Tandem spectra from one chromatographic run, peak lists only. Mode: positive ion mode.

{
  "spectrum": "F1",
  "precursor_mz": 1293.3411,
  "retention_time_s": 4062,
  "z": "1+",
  "peak_mz": [1261.413,1260.205,978.411,904.391,756.407,755.388,742.583,681.282,607.283,534.317,519.039,504.156,503.116,460.189,459.224,445.255,430.153,429.162,386.143,385.179,371.182,356.115,355.144,341.034,312.144,311.109,282.089,267.056],
  "int": [65,34,45,24,61,36,18,29,55,25,20,28,24,24,28,62,55,66,33,37,36,35,100,28,29,93,20,19]
}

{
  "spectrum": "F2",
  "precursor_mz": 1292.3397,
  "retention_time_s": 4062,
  "peak_mz": [1260.398,1259.457,1243.168,1007.766,977.392,947.261,944.339,903.293,829.512,755.243,681.240,607.177,533.274,519.214,503.127,459.178,445.215,429.062,415.100,385.227,371.114,355.094,341.058,326.988,325.053,311.098,281.042,267.048],
  "int": [19,28,9,8,45,9,7,54,33,44,45,54,24,15,47,33,42,92,10,43,68,100,59,16,27,99,25,20]
}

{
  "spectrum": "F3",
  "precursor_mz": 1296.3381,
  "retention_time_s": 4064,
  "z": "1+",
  "peak_mz": [1264.481,1263.562,1078.963,1060.797,981.335,967.570,685.033,683.357,610.105,608.142,534.292,504.604,461.138,431.141,430.167,417.409,386.117,385.127,355.102,344.044,343.055,342.096,341.032,313.102,312.089,281.032,268.982,267.016],
  "int": [76,83,29,29,54,73,39,30,26,52,28,32,35,55,29,26,31,82,100,83,31,38,47,39,44,72,32,33]
}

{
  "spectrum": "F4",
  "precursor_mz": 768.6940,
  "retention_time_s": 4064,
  "peak_mz": [751.758,627.568,607.607,580.222,579.550,578.561,577.562,551.533,550.550,549.488,525.502,524.470,523.484,522.517,521.521,497.479,496.488,495.487,494.475,493.497,469.482,468.442,467.465,466.438],
  "int": [32,9,10,6,91,52,9,34,25,4,14,12,61,52,15,32,33,100,85,26,40,44,23,9]
}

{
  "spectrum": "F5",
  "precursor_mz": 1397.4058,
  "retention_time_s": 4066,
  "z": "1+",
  "peak_mz": [1349.537,1348.874,1347.867,1338.424,1127.617,1053.355,534.228],
  "int": [100,33,27,17,18,15,11]
}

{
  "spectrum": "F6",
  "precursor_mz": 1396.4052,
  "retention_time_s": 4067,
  "peak_mz": [1378.461,1352.485,1347.379,1345.791,1125.433],
  "int": [9,5,100,7,17]
}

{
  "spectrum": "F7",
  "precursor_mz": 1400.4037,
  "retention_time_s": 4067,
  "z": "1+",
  "peak_mz": [1352.481,1351.584,1350.599,1129.591,1055.337],
  "int": [4,100,19,8,12]
}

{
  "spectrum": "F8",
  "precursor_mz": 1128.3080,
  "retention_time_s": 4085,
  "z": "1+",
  "peak_mz": [430.087,429.087,416.036,415.035,401.982,400.983,360.028,359.027,356.069,355.068,344.975,342.017,341.017,300.061,299.061,286.007,285.008,282.050,281.050,266.999,240.094,239.094,226.041,225.042,222.083,221.083,167.055,149.044],
  "int": [11,17,12,21,8,12,27,75,48,93,12,19,46,24,71,11,44,18,62,8,9,42,13,74,17,100,17,85]
}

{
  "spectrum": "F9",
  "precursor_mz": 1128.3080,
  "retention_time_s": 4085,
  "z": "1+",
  "peak_mz": [475.000,429.087,418.993,415.035,400.983,359.027,355.068,344.975,341.016,299.060,295.102,285.008,281.050,266.998,239.094,225.042,221.083,209.010,207.031,167.055,149.044,147.065],
  "int": [4,20,8,26,14,75,100,15,53,71,6,41,56,6,39,62,80,4,4,14,65,4]
}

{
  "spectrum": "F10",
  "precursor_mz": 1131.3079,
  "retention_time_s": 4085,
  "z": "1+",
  "peak_mz": [415.034,361.025,360.027,359.027,357.066,356.069,355.069,344.974,343.013,342.017,341.017,301.058,300.061,299.061,286.008,285.008,283.048,282.050,281.050,240.095,239.094,226.042,225.042,223.080,222.083,221.083,167.054,149.044],
  "int": [16,31,35,64,41,54,67,14,17,25,39,20,30,71,17,44,15,19,52,14,46,18,64,18,27,100,20,100]
}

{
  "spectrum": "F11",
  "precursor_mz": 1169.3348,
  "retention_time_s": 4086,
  "peak_mz": [1152.049,1151.036,1147.458,1138.136,1134.180,1115.304,1112.304,1111.438,1110.129,1095.382,1094.428,1071.596,1064.200,1051.975,1022.159,1007.785,975.814,909.032,837.814,779.700,775.838,764.523,713.608,688.596,659.174,638.642,618.619,397.198],
  "int": [39,100,15,11,20,12,22,32,28,16,16,22,13,13,14,27,25,17,24,11,17,18,19,11,13,17,12,16]
}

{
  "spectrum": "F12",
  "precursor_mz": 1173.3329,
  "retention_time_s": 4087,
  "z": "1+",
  "peak_mz": [1155.180,1132.330,1127.886,1110.322,1093.987,982.924,919.632,915.974,837.792,699.468,519.130,504.018,446.056,445.218,437.262,430.054,415.292,413.102,372.002,371.203,341.218,326.020,267.036,264.993,250.919],
  "int": [74,20,25,51,38,23,27,25,26,9,10,26,23,96,5,37,27,26,26,100,13,12,9,13,13]
}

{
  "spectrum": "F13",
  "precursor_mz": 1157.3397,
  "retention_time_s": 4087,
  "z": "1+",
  "peak_mz": [1141.338,1140.304,1122.361,1099.732,1099.012,1081.150,1044.715,1041.844,1039.889,985.764,837.877,821.667,817.269,685.949,519.088,503.302,497.284,473.161,431.138,430.163,429.321,381.228,369.448,357.070,355.971,355.132,343.122,342.026],
  "int": [42,58,34,40,100,45,37,18,21,14,20,21,24,14,14,37,13,14,42,19,53,18,18,36,23,87,31,51]
}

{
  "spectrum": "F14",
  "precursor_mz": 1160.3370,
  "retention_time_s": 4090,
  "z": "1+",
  "peak_mz": [1143.069,1142.005,1124.911,1117.241,1113.806,1111.487,1033.315,1028.170,973.140,929.062,906.710,785.779,732.119,698.612,668.577,638.551,567.344,508.277,431.042,429.238,422.420,398.992,363.335,358.960,343.002,268.950,251.023,237.124],
  "int": [24,36,25,29,41,19,23,29,41,43,34,15,21,36,44,26,41,57,74,100,31,32,56,43,56,16,52,13]
}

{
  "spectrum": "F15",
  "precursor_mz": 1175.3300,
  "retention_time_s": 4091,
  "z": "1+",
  "peak_mz": [1140.250,1127.402,1126.590,1115.453,1109.829,1066.165,1045.245,1044.419,986.984,904.464,866.695,861.879,839.158,561.553,538.871,522.306,520.990,506.275,482.987,431.293,415.294,379.873,371.113,355.102,341.099,337.281,311.343,281.247],
  "int": [56,50,70,84,40,32,36,42,62,71,20,35,42,55,27,24,23,25,45,42,22,44,40,100,72,44,22,68]
}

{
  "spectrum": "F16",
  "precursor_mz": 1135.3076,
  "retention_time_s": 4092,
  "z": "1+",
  "peak_mz": [1118.343,1117.324,507.131,506.133,505.239,434.144,433.077,432.081,431.083,430.104,429.190,360.093,359.042,358.057,357.074,356.079,355.034,345.088,344.043,343.001,342.003,341.009,284.037,282.985,282.074,281.125,269.014,266.959],
  "int": [20,14,27,23,15,34,67,81,100,38,26,19,47,52,90,44,36,22,36,40,19,25,15,35,26,17,23,16]
}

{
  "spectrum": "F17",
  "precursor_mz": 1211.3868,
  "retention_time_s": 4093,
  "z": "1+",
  "peak_mz": [1194.164,1154.003,1152.175,1138.089,1134.150,1133.001,1110.177,1108.670,1097.905,1056.820,1041.993,1034.063,1022.058,999.239,992.095,980.217,959.641,954.987,935.733,902.067,900.890,850.602,837.799,727.708,719.374,603.398,532.219,356.045],
  "int": [94,92,16,88,54,33,91,41,42,59,21,17,100,86,27,55,50,18,30,54,21,28,97,34,72,47,44,39]
}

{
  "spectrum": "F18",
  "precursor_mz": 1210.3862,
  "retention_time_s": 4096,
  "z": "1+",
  "peak_mz": [1193.110,1192.298,1174.150,1165.080,1149.816,1133.287,1087.192,1068.795,1052.112,1050.110,1040.959,1010.157,992.143,974.616,965.882,962.661,958.438,957.719,950.016,936.295,929.033,823.861,810.883,769.772,756.490,668.181,517.564,403.444],
  "int": [11,100,9,11,12,10,15,11,20,11,14,9,13,9,14,9,11,20,20,10,13,9,11,19,9,12,9,10]
}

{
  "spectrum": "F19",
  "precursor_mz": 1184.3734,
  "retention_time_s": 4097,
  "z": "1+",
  "peak_mz": [1168.396,1167.083,1150.101,1142.183,1140.966,1131.964,1125.131,1123.489,1122.323,1111.955,1104.360,1083.971,1064.800,1010.860,993.297,923.071,916.678,876.918,851.449,844.952,838.787,770.537,748.879,702.547,637.832,623.178,517.394,499.883],
  "int": [18,71,41,62,97,44,100,66,77,45,25,20,36,29,37,32,13,26,14,16,27,36,18,27,25,35,22,21]
}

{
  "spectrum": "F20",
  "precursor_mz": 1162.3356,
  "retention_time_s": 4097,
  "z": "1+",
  "peak_mz": [1145.730,1144.189,1132.160,1127.264,1126.362,1113.400,1112.241,1108.501,1105.282,996.900,973.243,930.736,923.916,917.862,907.935,904.065,856.078,733.720,664.718,549.341,548.088,536.538,482.669,431.124,359.151,356.117,355.072,282.122],
  "int": [54,100,93,50,32,71,84,55,71,43,71,41,43,58,40,39,40,54,43,33,42,36,32,34,41,56,61,40]
}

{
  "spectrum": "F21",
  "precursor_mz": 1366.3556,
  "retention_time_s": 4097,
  "peak_mz": [1348.937,1348.259,1333.334,1322.464,1306.228,1278.551,1266.356,1220.234,1193.966,1186.322,1182.991,1110.794,766.515,749.767,607.280,459.300,429.138,356.137,325.045],
  "int": [38,41,16,39,100,17,14,33,11,56,16,15,15,44,9,34,15,19,9]
}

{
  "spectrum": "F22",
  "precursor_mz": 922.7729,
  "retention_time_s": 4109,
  "peak_mz": [905.789,887.803,651.551,650.507,649.612,648.493,625.566,624.613,623.530,599.528,577.525,576.523,575.558,311.221],
  "int": [100,7,5,4,11,7,18,6,7,6,75,82,30,5]
}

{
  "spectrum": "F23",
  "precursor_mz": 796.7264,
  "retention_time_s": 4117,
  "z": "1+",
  "peak_mz": [779.769,579.558,578.576,551.522,550.540,549.550,525.527,524.500,523.511,522.517,521.485,497.483,496.474,495.476],
  "int": [21,17,11,100,86,23,49,46,82,63,20,19,26,9]
}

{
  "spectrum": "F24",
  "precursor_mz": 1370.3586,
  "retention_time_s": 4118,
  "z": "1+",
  "peak_mz": [1370.372,1352.361,1311.140,1310.256,1309.118,1230.083,1184.458,1123.830,1116.030,1110.317,1108.956,894.143,548.422,491.138,429.150,415.154,355.061,327.941],
  "int": [100,74,20,8,21,14,21,19,37,16,23,22,15,14,23,5,26,9]
}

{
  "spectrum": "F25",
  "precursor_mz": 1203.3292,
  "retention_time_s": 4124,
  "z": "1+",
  "peak_mz": [430.088,429.088,418.994,416.035,415.035,400.983,360.028,359.027,356.069,355.069,344.975,342.017,341.017,300.061,299.061,286.008,285.008,282.051,281.050,240.095,239.094,226.042,225.042,222.084,221.083,167.055,150.043,149.044],
  "int": [11,16,9,13,27,15,37,89,35,84,24,20,56,26,96,13,45,21,71,10,50,16,84,20,100,24,9,99]
}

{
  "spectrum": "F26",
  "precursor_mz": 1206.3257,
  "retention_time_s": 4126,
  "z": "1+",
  "peak_mz": [1189.190,1172.888,507.219,506.172,505.182,504.210,503.068,433.184,432.137,431.136,430.177,429.132,417.202,358.096,357.207,356.114,355.075,343.109,342.199,341.037,326.967,326.071,325.074,283.055,282.085,281.031,268.114,267.060],
  "int": [19,9,14,25,36,37,33,12,31,100,46,88,15,16,45,39,66,34,28,49,18,11,12,23,19,70,10,13]
}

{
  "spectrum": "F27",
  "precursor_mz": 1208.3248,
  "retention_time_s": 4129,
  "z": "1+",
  "peak_mz": [1208.309,1191.322,1175.233,507.076,506.078,505.146,434.120,433.135,432.146,431.074,430.033,429.064,358.049,357.040,356.126,355.113,345.013,344.059,343.008,341.992,341.058,327.006,284.027,283.047,281.960,281.040,268.064,250.987],
  "int": [100,14,27,19,30,36,17,43,49,64,44,39,29,55,29,34,23,15,36,26,26,18,18,29,13,26,12,13]
}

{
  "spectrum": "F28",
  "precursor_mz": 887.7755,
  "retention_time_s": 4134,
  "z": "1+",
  "peak_mz": [870.838,870.096,853.019,631.568,605.600,604.674,603.676,602.628,601.621,600.530,591.595,590.555,589.622,588.651,587.593,578.652,577.619,576.612,551.493,549.641,531.507],
  "int": [100,32,8,5,7,7,5,11,18,7,6,16,25,21,12,5,6,5,9,6,5]
}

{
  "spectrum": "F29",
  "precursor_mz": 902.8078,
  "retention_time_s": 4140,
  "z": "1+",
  "peak_mz": [885.827,884.865,648.582,647.557,646.607,645.596,624.559,623.543,622.514,621.595,620.610,619.599,604.629,600.592,599.625,598.529,597.526,576.571,575.699,571.483],
  "int": [17,5,14,25,77,100,4,10,34,67,13,24,5,14,23,59,100,7,6,6]
}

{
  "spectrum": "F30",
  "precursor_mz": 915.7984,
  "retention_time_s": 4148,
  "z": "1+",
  "peak_mz": [898.797,897.869,897.098,880.782,856.945,855.809,659.564,647.652,637.754,635.520,633.616,618.691,617.607,616.628,615.627,604.579,603.636,602.687,601.521,599.659,576.564,575.586,573.634],
  "int": [100,17,8,10,6,4,5,4,5,5,6,13,7,23,9,5,4,5,6,5,6,5,6]
}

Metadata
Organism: Mus musculus
MS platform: LTQ Orbitrap Velos Pro
Preparation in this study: Lung homogenized in ammonium bicarbonate; MPLEx chloroform/methanol extraction, lipid (organic) phase analysed by LC-MS/MS on LTQ Orbitrap Velos Pro, positive mode.
Method: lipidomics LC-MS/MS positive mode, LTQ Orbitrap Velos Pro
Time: 2 days
Material: lung
Data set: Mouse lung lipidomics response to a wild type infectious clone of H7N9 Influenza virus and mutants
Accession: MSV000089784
